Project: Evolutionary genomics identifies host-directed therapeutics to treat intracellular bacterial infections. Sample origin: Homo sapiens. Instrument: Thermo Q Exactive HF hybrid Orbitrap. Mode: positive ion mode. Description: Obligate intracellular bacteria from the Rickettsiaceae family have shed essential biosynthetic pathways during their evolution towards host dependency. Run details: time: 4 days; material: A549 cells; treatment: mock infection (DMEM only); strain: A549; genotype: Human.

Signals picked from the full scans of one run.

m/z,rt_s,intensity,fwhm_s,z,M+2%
118.9673,61,2.4e6,1,-,-
338.8030,61,2.4e6,1,-,-
138.9800,61,2.3e6,1,-,-
286.8545,61,2.3e6,1,-,-
99.0122,61,2.3e6,1,-,-
100.0110,61,2.2e6,1,-,-
68.9935,61,2.2e6,1,-,-
212.0740,61,2.0e6,1,-,-
117.9797,61,1.8e6,1,-,-
99.0106,61,1.8e6,2,-,-
101.0116,61,1.5e6,1,-,-
89.0083,61,1.5e6,2,-,-
100.9322,61,1.5e6,5,-,-
90.0084,61,1.4e6,1,-,-
88.5091,61,1.4e6,2,-,-
141.9521,61,1.4e6,3,-,-
136.0617,61,1.3e6,1,-,-
155.9742,61,1.2e6,1,-,-
100.9568,61,1.2e6,1,-,-
116.9517,61,1.1e6,1,-,-
263.8889,61,9.7e5,2,-,-
144.9568,61,9.2e5,1,-,-
100.1120,61,8.3e5,2,-,-
265.8895,61,7.5e5,2,-,-
300.8971,61,7.0e5,3,-,-
219.1743,61,6.9e5,2,-,-
119.9752,61,6.3e5,2,-,-
144.9627,61,6.0e5,2,-,-
436.7278,61,5.3e5,2,-,-
141.9271,61,5.0e5,2,-,-
141.9501,61,4.7e5,5,-,-
90.0070,61,4.7e5,2,-,-
290.8864,61,4.4e5,3,-,-
72.9371,61,2.8e6,3,-,-
291.8840,61,2.5e6,3,-,-
107.5173,61,1.8e6,1,-,-
72.0808,61,1.6e6,2,-,-
158.9722,61,1.5e6,1,-,-
116.1069,61,1.5e6,1,-,-
157.9737,61,1.4e6,4,-,-
200.9722,61,1.4e6,1,-,-
304.9024,61,1.4e6,1,-,-
96.9719,61,1.4e6,2,-,-
466.7229,61,1.3e6,3,-,-
168.9194,61,1.2e6,2,-,-
368.7939,61,1.1e6,3,-,-
126.9674,61,1.0e6,1,-,-
314.8496,61,1.0e6,2,-,-
363.8008,61,1.0e6,2,-,-
185.9832,61,9.5e5,18,-,-
331.9162,61,9.1e5,5,-,-
272.9020,61,9.1e5,2,-,-
334.8072,61,8.4e5,3,-,-
309.8951,61,8.3e5,5,-,-
370.7934,61,8.0e5,2,-,-
210.0582,61,7.8e5,3,-,-
318.9076,61,7.5e5,3,-,-
266.8730,61,7.3e5,1,-,-
190.9783,61,6.3e5,20,-,-
340.7984,61,6.2e5,2,-,-
365.8006,61,6.1e5,3,-,-
293.8830,61,6.1e5,4,-,-
411.8195,61,6.1e5,4,-,-
193.9298,61,6.1e5,1,-,-
509.7455,61,6.0e5,4,-,-
391.8083,61,5.9e5,3,-,-
468.7190,61,5.8e5,3,-,-
584.6578,61,5.6e5,3,-,-
337.8044,61,4.8e5,2,-,-
383.8245,61,3.8e5,2,-,-
307.8995,62,2.8e6,4,-,-
133.9599,62,1.8e6,3,-,-
120.1019,62,1.5e6,2,-,-
118.0862,62,1.5e6,3,-,-
334.9099,62,8.0e5,4,-,-
195.9933,62,7.4e5,2,-,-
149.9404,62,4.7e5,3,-,-
142.0039,62,3.6e5,2,-,-
604.3838,62,8.7e5,2,1,-
123.0553,62,2.9e6,4,-,-
128.9508,62,2.7e6,3,-,-
235.9129,62,1.5e6,2,-,-
163.9906,62,1.3e6,2,-,-
130.9664,62,1.2e6,4,-,-
95.9734,62,1.2e6,5,-,-
313.9286,62,1.1e6,2,-,-
147.9773,62,1.1e6,3,-,-
152.9949,62,1.0e6,3,-,-
403.8285,62,8.9e5,5,-,-
216.0952,62,8.9e5,2,-,-
96.9612,62,8.2e5,4,-,-
362.8022,62,7.8e5,3,-,-
71.9710,62,6.8e5,4,-,-
110.5185,62,6.5e5,5,-,-
504.7525,62,6.3e5,4,-,-
512.7277,62,6.3e5,2,-,-
432.8353,62,5.8e5,3,-,-
477.7544,62,5.1e5,3,-,-
147.0131,62,4.5e5,3,-,-
653.6792,62,4.4e5,4,-,-
